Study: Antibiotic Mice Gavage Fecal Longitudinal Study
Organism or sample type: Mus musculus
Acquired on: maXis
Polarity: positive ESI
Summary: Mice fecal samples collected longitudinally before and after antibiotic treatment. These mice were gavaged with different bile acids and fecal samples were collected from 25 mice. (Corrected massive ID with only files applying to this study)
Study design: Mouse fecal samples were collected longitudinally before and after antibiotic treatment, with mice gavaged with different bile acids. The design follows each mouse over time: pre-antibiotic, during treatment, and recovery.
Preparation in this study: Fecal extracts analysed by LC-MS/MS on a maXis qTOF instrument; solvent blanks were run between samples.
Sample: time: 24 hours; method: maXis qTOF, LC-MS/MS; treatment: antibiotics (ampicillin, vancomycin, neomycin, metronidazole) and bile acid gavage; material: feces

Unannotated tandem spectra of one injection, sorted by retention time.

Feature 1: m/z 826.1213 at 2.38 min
<peaks>
138.056 [0.06]
146.065 [0.04]
188.070 [0.69]
189.074 [0.12]
204.084 [0.13]
205.096 [0.31]
244.101 [0.05]
366.137 [0.05]
622.028 [1.00]
623.031 [0.19]
</peaks>

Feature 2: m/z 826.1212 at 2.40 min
<peaks>
146.058 [0.06]
186.076 [0.07]
188.069 [0.48]
189.075 [0.08]
204.084 [0.09]
205.096 [0.30]
206.106 [0.05]
274.088 [0.12]
622.029 [1.00]
623.030 [0.15]
</peaks>

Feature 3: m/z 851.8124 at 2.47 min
<peaks>
138.054 [0.10]
186.075 [0.11]
204.085 [0.62]
205.090 [0.12]
229.152 [0.18]
274.091 [1.00]
275.096 [0.18]
292.100 [0.59]
293.111 [0.12]
366.134 [0.58]
</peaks>

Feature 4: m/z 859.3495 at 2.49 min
<peaks>
163.060 [0.46]
173.092 [0.30]
204.088 [1.00]
274.090 [0.18]
325.111 [0.17]
366.142 [0.57]
367.143 [0.14]
528.190 [0.21]
704.349 [0.49]
705.346 [0.16]
</peaks>

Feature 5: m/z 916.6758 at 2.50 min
<peaks>
168.062 [0.15]
197.042 [0.08]
204.084 [1.00]
274.091 [0.61]
275.092 [0.11]
292.101 [0.44]
293.073 [0.08]
366.136 [0.56]
657.254 [0.08]
874.343 [0.08]
</peaks>

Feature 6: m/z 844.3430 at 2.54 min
<peaks>
138.056 [0.11]
163.060 [0.40]
173.090 [0.15]
186.078 [0.10]
204.087 [1.00]
295.094 [0.14]
325.118 [0.11]
366.133 [0.14]
532.256 [0.11]
704.348 [0.38]
</peaks>

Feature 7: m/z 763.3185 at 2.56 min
<peaks>
163.060 [0.34]
168.067 [0.11]
173.092 [0.32]
204.086 [1.00]
205.089 [0.13]
274.136 [0.12]
366.138 [0.29]
532.262 [0.11]
704.346 [0.35]
705.352 [0.15]
</peaks>

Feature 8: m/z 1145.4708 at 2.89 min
<peaks>
163.063 [0.07]
204.083 [0.11]
233.145 [0.14]
265.115 [0.08]
497.257 [1.00]
498.263 [0.19]
499.224 [0.09]
659.314 [0.13]
821.371 [0.10]
822.374 [0.11]
</peaks>

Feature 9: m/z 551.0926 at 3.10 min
<peaks>
106.065 [0.84]
160.043 [0.57]
191.081 [0.82]
201.066 [0.45]
259.071 [0.52]
267.077 [0.41]
277.062 [0.39]
312.100 [0.71]
333.089 [1.00]
334.090 [0.38]
</peaks>

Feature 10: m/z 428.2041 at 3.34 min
<peaks>
86.095 [0.08]
104.107 [0.33]
124.998 [0.08]
169.134 [0.03]
184.072 [1.00]
185.074 [0.12]
190.125 [0.03]
191.074 [0.04]
215.137 [0.18]
228.160 [0.03]
</peaks>

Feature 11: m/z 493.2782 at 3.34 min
<peaks>
98.095 [0.10]
155.116 [0.20]
169.128 [0.13]
229.199 [0.51]
251.072 [0.28]
265.084 [1.00]
266.087 [0.35]
466.273 [0.13]
476.257 [0.10]
493.283 [0.53]
</peaks>

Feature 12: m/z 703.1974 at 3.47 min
<peaks>
162.053 [0.36]
175.059 [0.11]
190.050 [1.00]
192.064 [0.18]
207.065 [0.20]
208.058 [0.23]
213.123 [0.11]
316.077 [0.15]
334.096 [0.10]
352.104 [0.10]
</peaks>

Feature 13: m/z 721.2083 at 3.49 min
<peaks>
109.027 [0.09]
162.056 [0.73]
177.054 [0.12]
190.049 [1.00]
191.053 [0.10]
208.059 [0.68]
280.085 [0.09]
334.090 [0.17]
394.163 [0.09]
493.271 [0.08]
</peaks>

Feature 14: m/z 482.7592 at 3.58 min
<peaks>
149.060 [0.11]
175.119 [0.15]
177.053 [0.26]
181.085 [0.21]
187.143 [1.00]
209.079 [0.57]
215.140 [0.53]
308.196 [0.21]
322.214 [0.14]
425.216 [0.13]
</peaks>

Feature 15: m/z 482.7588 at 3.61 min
<peaks>
177.054 [1.00]
187.141 [0.33]
188.150 [0.10]
209.081 [0.17]
215.142 [0.20]
220.095 [0.36]
226.116 [0.10]
291.169 [0.12]
308.196 [0.93]
322.212 [0.30]
</peaks>

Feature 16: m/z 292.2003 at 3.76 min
<peaks>
91.056 [0.04]
92.056 [0.02]
112.112 [0.02]
119.049 [0.23]
120.051 [0.04]
132.084 [0.02]
147.044 [1.00]
148.047 [0.10]
177.054 [0.02]
204.101 [0.21]
</peaks>

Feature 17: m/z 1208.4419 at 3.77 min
<peaks>
215.135 [0.11]
438.236 [1.00]
439.233 [0.36]
440.250 [0.08]
468.244 [0.08]
477.265 [0.13]
477.304 [0.10]
622.317 [0.07]
639.321 [0.19]
661.295 [0.09]
</peaks>

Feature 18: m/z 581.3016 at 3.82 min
<peaks>
120.084 [0.35]
177.058 [0.12]
207.063 [0.12]
263.135 [0.28]
265.150 [0.20]
271.057 [1.00]
272.060 [0.24]
289.170 [0.11]
433.118 [0.17]
579.344 [0.14]
</peaks>

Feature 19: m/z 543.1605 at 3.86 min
<peaks>
146.060 [1.00]
147.043 [0.14]
147.061 [0.13]
162.053 [0.15]
174.055 [0.18]
177.057 [0.09]
190.045 [0.07]
191.071 [0.11]
192.070 [0.11]
208.058 [0.07]
</peaks>

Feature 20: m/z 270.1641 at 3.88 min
<peaks>
112.115 [0.10]
119.048 [0.21]
129.136 [0.08]
147.045 [1.00]
148.050 [0.13]
150.065 [0.14]
155.117 [0.28]
163.075 [0.21]
191.070 [0.55]
204.105 [0.09]
</peaks>

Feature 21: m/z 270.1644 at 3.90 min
<peaks>
112.113 [0.12]
119.049 [0.19]
147.044 [1.00]
148.050 [0.08]
150.066 [0.09]
155.120 [0.17]
163.076 [0.15]
191.068 [0.54]
204.100 [0.07]
248.127 [0.08]
</peaks>

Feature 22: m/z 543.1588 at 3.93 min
<peaks>
136.115 [0.04]
146.060 [1.00]
147.063 [0.08]
162.056 [0.14]
174.055 [0.24]
177.056 [0.05]
190.050 [0.06]
192.068 [0.10]
208.055 [0.04]
463.178 [0.05]
</peaks>

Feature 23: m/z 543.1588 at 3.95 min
<peaks>
127.042 [0.06]
146.060 [1.00]
162.053 [0.10]
174.054 [0.24]
190.051 [0.09]
192.067 [0.19]
199.037 [0.07]
207.064 [0.06]
287.135 [0.05]
463.181 [0.07]
</peaks>

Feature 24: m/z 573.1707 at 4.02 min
<peaks>
120.081 [0.08]
162.030 [0.08]
162.055 [1.00]
163.060 [0.13]
175.039 [0.20]
177.055 [0.14]
190.050 [0.40]
207.063 [0.57]
208.060 [0.19]
222.076 [0.10]
</peaks>

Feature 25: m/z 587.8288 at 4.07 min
<peaks>
166.045 [0.43]
177.054 [0.14]
187.144 [1.00]
215.139 [0.33]
263.143 [0.18]
295.163 [0.20]
325.154 [0.15]
373.285 [0.13]
585.284 [0.39]
586.267 [0.11]
</peaks>

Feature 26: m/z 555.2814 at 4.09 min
<peaks>
136.040 [1.00]
146.058 [0.06]
147.043 [0.07]
148.008 [0.06]
160.046 [0.05]
177.052 [0.06]
221.128 [0.17]
229.156 [0.05]
265.153 [0.12]
511.259 [0.13]
</peaks>

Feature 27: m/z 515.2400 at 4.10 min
<peaks>
145.030 [0.41]
159.115 [0.11]
162.053 [0.21]
177.053 [1.00]
209.123 [0.12]
222.158 [0.11]
271.054 [0.25]
275.181 [0.09]
321.193 [0.11]
339.192 [0.10]
</peaks>

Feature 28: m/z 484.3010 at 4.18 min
<peaks>
98.985 [0.16]
110.072 [0.61]
117.033 [0.16]
137.059 [0.19]
145.028 [0.46]
156.076 [0.16]
177.053 [1.00]
178.057 [0.28]
438.297 [0.43]
484.305 [0.55]
</peaks>

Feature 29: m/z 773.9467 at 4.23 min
<peaks>
126.024 [0.05]
462.265 [0.17]
463.270 [0.05]
480.278 [1.00]
481.279 [0.24]
482.282 [0.06]
498.288 [0.28]
499.292 [0.05]
516.289 [0.05]
517.311 [0.03]
</peaks>

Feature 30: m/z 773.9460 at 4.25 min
<peaks>
126.024 [0.06]
190.049 [0.04]
462.266 [0.19]
463.267 [0.07]
480.277 [1.00]
481.278 [0.26]
482.282 [0.09]
498.289 [0.25]
499.290 [0.09]
516.306 [0.05]
</peaks>

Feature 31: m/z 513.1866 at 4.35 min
<peaks>
126.022 [0.18]
145.028 [0.31]
159.115 [0.07]
177.053 [1.00]
178.059 [0.13]
199.150 [0.08]
208.062 [0.06]
227.142 [0.12]
337.252 [0.20]
462.269 [0.11]
</peaks>

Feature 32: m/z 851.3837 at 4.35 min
<peaks>
177.054 [1.00]
178.057 [0.10]
235.143 [0.24]
265.153 [0.89]
266.158 [0.14]
291.131 [0.13]
411.191 [0.52]
412.192 [0.11]
441.200 [0.56]
442.203 [0.14]
</peaks>

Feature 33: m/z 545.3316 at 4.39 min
<peaks>
116.071 [0.06]
120.077 [0.06]
176.068 [0.05]
176.106 [1.00]
177.109 [0.14]
178.056 [0.07]
289.192 [0.27]
290.190 [0.12]
317.187 [0.05]
413.298 [0.05]
</peaks>

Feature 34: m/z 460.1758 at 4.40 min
<peaks>
120.079 [0.32]
140.145 [0.35]
148.060 [0.48]
177.056 [1.00]
185.134 [0.26]
249.148 [0.32]
267.156 [0.44]
269.186 [0.33]
294.238 [0.74]
295.242 [0.41]
</peaks>

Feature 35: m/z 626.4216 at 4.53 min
<peaks>
177.055 [0.23]
191.069 [0.14]
209.083 [0.18]
209.135 [0.13]
216.128 [0.16]
298.210 [0.14]
540.008 [0.13]
623.030 [1.00]
623.995 [0.13]
624.042 [0.37]
</peaks>

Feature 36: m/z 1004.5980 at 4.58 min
<peaks>
207.064 [0.26]
229.155 [0.35]
374.243 [0.98]
375.241 [0.28]
462.267 [0.14]
480.278 [0.12]
489.305 [1.00]
490.304 [0.31]
491.306 [0.13]
498.290 [0.12]
</peaks>

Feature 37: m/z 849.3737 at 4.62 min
<peaks>
147.045 [0.34]
177.055 [1.00]
178.058 [0.13]
323.091 [0.41]
411.193 [0.20]
439.184 [1.00]
440.188 [0.34]
585.219 [0.45]
615.229 [0.37]
616.240 [0.14]
</peaks>

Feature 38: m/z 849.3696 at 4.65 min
<peaks>
147.045 [0.27]
177.055 [1.00]
323.093 [0.41]
411.192 [0.18]
413.277 [0.31]
439.186 [0.86]
440.192 [0.19]
585.221 [0.35]
615.232 [0.32]
616.241 [0.15]
</peaks>

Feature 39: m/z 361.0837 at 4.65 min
<peaks>
91.053 [0.04]
121.067 [0.05]
145.026 [0.04]
167.074 [0.07]
182.062 [0.15]
183.057 [0.06]
194.057 [0.18]
228.046 [1.00]
229.051 [0.15]
230.043 [0.05]
</peaks>

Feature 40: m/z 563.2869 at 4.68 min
<peaks>
116.070 [0.12]
120.077 [0.08]
145.027 [0.19]
177.054 [1.00]
178.059 [0.14]
181.131 [0.11]
225.160 [0.17]
253.154 [0.21]
263.139 [0.18]
388.307 [0.11]
</peaks>

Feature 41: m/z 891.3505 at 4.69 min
<peaks>
175.108 [0.13]
177.054 [1.00]
207.064 [0.35]
235.099 [0.19]
291.136 [0.63]
292.136 [0.13]
381.134 [0.16]
403.145 [0.18]
609.202 [0.20]
873.339 [0.15]
</peaks>

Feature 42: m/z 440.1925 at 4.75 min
<peaks>
137.098 [0.05]
145.029 [0.16]
147.047 [0.08]
177.029 [0.09]
177.054 [1.00]
178.060 [0.06]
207.066 [0.04]
265.155 [0.12]
323.095 [0.05]
402.232 [0.05]
</peaks>

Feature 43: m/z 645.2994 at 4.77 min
<peaks>
145.029 [0.20]
147.045 [0.34]
177.053 [1.00]
234.111 [0.32]
305.185 [0.23]
322.211 [0.34]
468.252 [0.57]
480.250 [0.26]
498.261 [0.80]
499.265 [0.42]
</peaks>

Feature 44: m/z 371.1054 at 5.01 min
<peaks>
95.051 [0.05]
159.023 [0.05]
175.147 [0.06]
182.058 [0.10]
194.061 [0.04]
200.197 [0.04]
201.039 [0.04]
228.045 [1.00]
229.049 [0.20]
230.047 [0.05]
</peaks>

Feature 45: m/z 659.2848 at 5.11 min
<peaks>
145.028 [0.08]
165.091 [0.28]
166.095 [0.07]
177.053 [1.00]
178.056 [0.12]
207.065 [0.09]
265.150 [0.11]
341.113 [0.09]
439.182 [0.09]
657.299 [0.09]
</peaks>

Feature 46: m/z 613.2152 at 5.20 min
<peaks>
145.029 [0.34]
149.062 [0.06]
149.134 [0.07]
177.053 [1.00]
178.055 [0.05]
257.227 [0.05]
341.188 [0.06]
420.138 [0.10]
437.168 [0.22]
438.169 [0.06]
</peaks>

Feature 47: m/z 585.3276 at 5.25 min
<peaks>
99.080 [0.07]
117.077 [0.07]
137.091 [0.07]
216.101 [1.00]
217.103 [0.11]
307.078 [0.07]
318.237 [0.09]
329.180 [0.27]
330.191 [0.20]
357.177 [0.09]
</peaks>

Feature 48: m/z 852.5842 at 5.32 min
<peaks>
163.078 [0.03]
229.152 [0.04]
344.255 [0.05]
361.284 [0.65]
362.282 [0.13]
365.314 [0.09]
379.294 [1.00]
380.298 [0.22]
381.294 [0.03]
383.326 [0.03]
</peaks>

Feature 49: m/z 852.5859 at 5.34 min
<peaks>
136.126 [0.04]
177.054 [0.07]
246.149 [0.05]
344.263 [0.05]
361.284 [0.53]
362.285 [0.07]
365.316 [0.15]
379.293 [1.00]
380.294 [0.23]
381.297 [0.06]
</peaks>

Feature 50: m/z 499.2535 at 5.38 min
<peaks>
123.044 [1.00]
124.045 [0.09]
137.056 [0.14]
147.045 [0.53]
163.077 [0.13]
277.214 [0.18]
305.211 [0.52]
306.217 [0.17]
329.208 [0.10]
371.213 [0.09]
</peaks>

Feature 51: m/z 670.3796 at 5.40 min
<peaks>
123.043 [0.04]
144.098 [0.04]
333.240 [0.32]
334.242 [0.06]
435.271 [0.13]
436.275 [0.07]
494.346 [1.00]
495.345 [0.39]
496.350 [0.11]
670.379 [0.35]
</peaks>

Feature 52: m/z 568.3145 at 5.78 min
<peaks>
86.098 [0.08]
116.067 [0.06]
151.077 [0.18]
191.107 [0.11]
198.091 [1.00]
199.096 [0.10]
205.126 [0.06]
226.086 [0.97]
227.089 [0.22]
339.169 [0.09]
</peaks>

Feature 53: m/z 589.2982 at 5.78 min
<peaks>
147.046 [0.08]
211.131 [0.10]
333.154 [0.16]
360.170 [0.13]
379.162 [0.13]
446.240 [0.24]
447.247 [0.09]
492.247 [0.21]
493.255 [0.09]
589.301 [1.00]
</peaks>

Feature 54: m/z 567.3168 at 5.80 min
<peaks>
151.076 [0.19]
177.055 [0.07]
177.092 [0.08]
191.108 [0.11]
198.091 [0.71]
199.094 [0.10]
211.161 [0.08]
226.086 [1.00]
227.088 [0.14]
339.172 [0.17]
</peaks>

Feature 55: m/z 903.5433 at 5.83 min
<peaks>
161.057 [0.06]
177.053 [0.10]
178.074 [0.06]
307.203 [0.06]
312.197 [0.08]
417.342 [0.10]
589.219 [0.07]
589.303 [1.00]
590.303 [0.32]
591.312 [0.18]
</peaks>

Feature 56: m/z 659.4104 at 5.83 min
<peaks>
89.097 [0.06]
126.018 [0.06]
189.096 [0.08]
199.020 [0.10]
283.205 [0.08]
320.267 [0.07]
481.329 [0.16]
494.365 [0.09]
657.352 [0.07]
659.413 [1.00]
</peaks>

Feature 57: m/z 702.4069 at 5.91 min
<peaks>
205.123 [0.04]
229.154 [0.09]
287.176 [0.13]
315.162 [0.05]
333.179 [1.00]
334.184 [0.27]
402.237 [0.05]
446.271 [0.05]
474.253 [0.08]
587.355 [0.06]
</peaks>

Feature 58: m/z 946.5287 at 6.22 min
<peaks>
229.155 [0.58]
263.138 [1.00]
428.251 [0.36]
462.240 [0.53]
525.305 [0.53]
569.334 [0.71]
577.300 [0.71]
716.405 [0.84]
831.466 [0.62]
832.470 [0.45]
</peaks>

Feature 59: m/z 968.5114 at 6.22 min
<peaks>
167.069 [0.06]
216.089 [0.05]
216.971 [0.08]
279.197 [0.06]
293.208 [0.10]
431.271 [0.06]
521.282 [0.07]
564.276 [0.06]
889.488 [0.05]
968.514 [1.00]
</peaks>

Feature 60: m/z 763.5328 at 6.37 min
<peaks>
104.110 [0.06]
120.079 [0.12]
139.115 [0.05]
145.056 [0.06]
391.245 [0.46]
392.253 [0.17]
393.259 [1.00]
394.263 [0.21]
459.215 [0.05]
763.529 [0.09]
</peaks>
